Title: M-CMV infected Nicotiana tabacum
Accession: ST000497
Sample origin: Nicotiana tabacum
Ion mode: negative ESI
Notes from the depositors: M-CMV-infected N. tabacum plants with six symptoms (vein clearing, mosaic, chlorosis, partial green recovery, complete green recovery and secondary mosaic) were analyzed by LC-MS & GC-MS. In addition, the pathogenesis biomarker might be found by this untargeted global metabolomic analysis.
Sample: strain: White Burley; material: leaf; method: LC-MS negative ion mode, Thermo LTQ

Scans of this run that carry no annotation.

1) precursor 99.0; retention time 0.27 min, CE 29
   peak_mz          I
      54.7         45
      98.8        999

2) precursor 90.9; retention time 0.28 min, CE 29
   peak_mz          I
      89.3         32
      90.9        999

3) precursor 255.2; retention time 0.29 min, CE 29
   peak_mz          I
      98.9         32
     114.9         24
     166.9         54
     169.8         21
     183.3         24
     194.1         44
     205.0         18
     209.1         28
     210.9        332
     211.7         14
     226.4         45
     237.0        631
     238.1         26
     241.1        134
     255.2        999

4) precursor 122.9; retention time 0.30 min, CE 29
   peak_mz          I
      60.9         11
      77.6         98
      88.9         16
      92.9         34
      93.9         68
      95.0         21
     103.9         92
     104.8        121
     105.9         31
     122.7        999

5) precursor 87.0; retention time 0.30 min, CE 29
   peak_mz          I
      85.8         75
      86.7        999

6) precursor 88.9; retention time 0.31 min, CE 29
   peak_mz          I
      88.7        999

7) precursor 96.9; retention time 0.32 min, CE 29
   peak_mz          I
      52.7         33
      96.7        999

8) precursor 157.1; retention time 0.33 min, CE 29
   peak_mz          I
     111.0         11
     112.9         53
     128.9          6
     138.9         44
     157.0        999

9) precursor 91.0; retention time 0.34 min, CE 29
   peak_mz          I
      70.9          1
      90.8        999

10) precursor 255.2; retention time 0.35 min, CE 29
   peak_mz          I
      84.9         84
      99.1         57
     140.5         13
     155.1         69
     184.0         33
     192.1         34
     193.0         12
     195.3         11
     197.2         53
     209.9         11
     210.8        104
     212.2         11
     214.1         13
     225.3         50
     226.1         28
     226.8         92
     237.0        492
     238.1         40
     255.0        999

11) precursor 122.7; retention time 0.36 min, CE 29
   peak_mz          I
      77.6         24
      80.1         14
     103.7         54
     104.9         52
     105.9         23
     122.8        999

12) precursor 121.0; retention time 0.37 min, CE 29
   peak_mz          I
      60.7         25
      92.0         39
      92.7        132
     100.9          9
     102.8         47
     120.8        999
